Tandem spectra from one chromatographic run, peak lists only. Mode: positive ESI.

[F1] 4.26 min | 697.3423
697.3430 100
397.1912 15
535.2849 10
295.0677 4
339.1815 4
357.1442 4
383.1615 3
536.2886 2
398.1950 2
337.1703 2
385.1897 2
399.2070 2
365.0994 2
276.1172 1
401.2254 1
355.1775 1
323.1867 1
323.1382 1
421.1261 1
695.3209 1
340.1915 1
325.2035 1
357.6503 1
381.1925 1
315.1789 1
369.1853 1
343.2112 1
537.2852 1
327.1836 1
338.1703 1
373.1690 1
384.1570 1
325.1668 1
383.2069 1

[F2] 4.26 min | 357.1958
195.0965 100
355.1786 96
181.0795 92
157.0767 78
209.1131 74
143.0592 66
155.0614 62
197.1116 61
251.1639 59
183.0953 59
171.0936 57
131.0574 56
145.0754 52
169.0784 52
133.0734 49
119.0570 47
159.0928 46
105.0382 44
357.1953 36
167.0623 34
182.0840 34
297.1706 33
107.0543 31
211.1291 30
223.1306 29
147.0912 29
241.1060 28
129.0423 26
91.0210 25
210.1224 24
142.0528 23
130.9734 21
194.0879 21
221.1155 20
199.0920 20
185.0749 20

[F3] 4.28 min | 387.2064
387.2056 100
385.1915 10
355.1792 3
163.0482 3
275.1125 2
356.1820 2
337.1675 1
329.1638 1
343.1785 1
276.1166 1
311.1849 1
161.0719 1
125.0314 1
327.1458 1
135.0530 1
325.2028 1
385.1506 1
219.0876 1
233.0977 1
159.0937 1
195.0957 1
369.1967 1
345.2284 1
311.1517 1
131.0554 1
309.1349 1
327.1838 1
157.0751 1
143.0629 1
229.0726 1
235.1320 1
96.9634 1
129.0413 1
107.0548 1
161.1089 1
135.0902 1

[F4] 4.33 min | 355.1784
355.1784 100
169.0773 2
131.0577 2
197.1128 2
145.0734 2
155.0602 2
105.0384 2
195.0954 1
353.1653 1
211.1296 1
157.0771 1
251.1654 1
181.0791 1
91.0208 1
209.1098 1
119.0564 1
173.1113 1
279.1566 1
159.0937 1
171.0930 1
121.0722 1
143.0590 1
128.0333 1
193.0843 1
133.0745 1
297.1772 1
207.0969 1
159.0583 1
156.0665 1
337.1702 1
107.0521 1
167.0597 1
168.0710 1
173.0722 1
187.0897 1
253.1808 1

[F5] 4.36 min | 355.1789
355.1786 100
119.0563 8
157.0771 6
169.0775 6
197.1138 6
133.0736 6
155.0605 6
105.0396 5
131.0579 5
171.0945 5
211.1295 5
121.0718 5
183.0940 5
147.0925 4
159.0909 4
107.0545 4
135.0895 4
143.0583 4
253.1827 3
145.0749 3
130.9747 3
156.0699 3
173.1092 3
185.1111 3
195.0957 3
223.1329 3
173.0712 3
141.0431 3
203.0842 3
117.0396 2
156.0133 2
93.0375 2
293.0432 2
161.1056 2
209.1137 2
353.1637 2

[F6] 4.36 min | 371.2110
371.2110 100
369.1964 25
353.1985 17
354.2012 3
311.1523 2
171.0971 2
145.0728 2
157.0765 2
253.1803 2
119.0572 2
173.1116 2
147.0543 1
133.0748 1
95.0528 1
173.0722 1
183.0966 1
267.1611 1
143.0637 1
207.0964 1
105.0397 1
121.0711 1

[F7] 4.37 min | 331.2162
183.0945 100
157.0764 99
169.0777 98
197.1122 97
145.0752 97
133.0748 91
171.0933 90
147.0914 90
119.0564 89
131.0583 89
215.1244 86
107.0552 82
159.0925 82
143.0588 81
105.0387 79
211.1290 76
155.0609 69
253.1795 69
173.1092 67
201.1077 65
93.0369 63
213.1449 61
173.0739 55
161.0726 55
199.1268 54
187.0905 53
121.0720 51
187.1268 51
209.1136 50
299.1892 49
185.1100 48
159.0569 45
195.0963 44
227.1248 42
281.1761 41
239.1257 40

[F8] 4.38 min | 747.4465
371.2104 100
399.2066 39
369.1956 36
372.2151 23
370.2004 9
400.2121 9
373.2187 8
373.1906 7
339.1834 6
381.1961 6
389.1886 4

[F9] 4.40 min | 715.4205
399.2069 100
339.1830 26
400.2109 26
397.1915 7
340.1862 6
403.2388 5
401.2158 5
381.1954 5

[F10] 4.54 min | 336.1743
329.1675 100
147.0908 69
159.0927 54
133.0739 52
119.0557 52
145.0742 51
281.1766 48
131.0575 47
107.0541 47
105.0386 46
299.1880 46
173.1103 44
165.0679 42
201.1074 41
253.1779 40
135.0535 39
197.1128 38
311.1560 38
171.0944 37
149.0709 36
271.1915 35
173.0737 33
121.0724 33
157.0775 33
255.1976 32
175.0898 31
183.0937 31
211.1303 31
213.1443 31
225.1453 30
199.1277 30
330.1704 29
177.0694 29
93.0374 29
147.0550 27
135.0890 26

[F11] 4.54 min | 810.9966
336.1746 100
336.6761 39
391.1721 29
494.2827 26
373.1606 24
337.1793 21
345.1804 19
494.7845 18
671.3625 17
299.1884 16
314.1788 15
495.2890 13
355.1486 12
281.1766 8
672.3649 8
255.1955 7
345.6812 7
147.0913 7
327.1683 7
314.6781 6
392.1753 6
374.1652 6
337.6816 6
346.1854 5
329.1695 5
317.1995 5
652.8920 5
253.1793 5
495.7914 4

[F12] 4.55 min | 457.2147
397.1907 100
337.1668 85
457.2151 57
398.1949 21
338.1697 20
175.0900 9
399.2016 6
207.0802 6
293.1752 6
163.0515 5
117.0405 5
211.1300 4

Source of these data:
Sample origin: Sarcophyton glaucum
MS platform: maXis
Preparation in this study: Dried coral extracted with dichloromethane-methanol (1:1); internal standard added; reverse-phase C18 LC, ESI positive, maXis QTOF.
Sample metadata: latitude and longitude as deposited: 7.54 N, 134.47 E; material: soft coral tissue, dried; genotype: clade F; extract: dichloromethane-methanol (1:1); method: C18 reverse phase, ESI positive, maXis
Study: Sarcophyton coral samples from Palau
Repository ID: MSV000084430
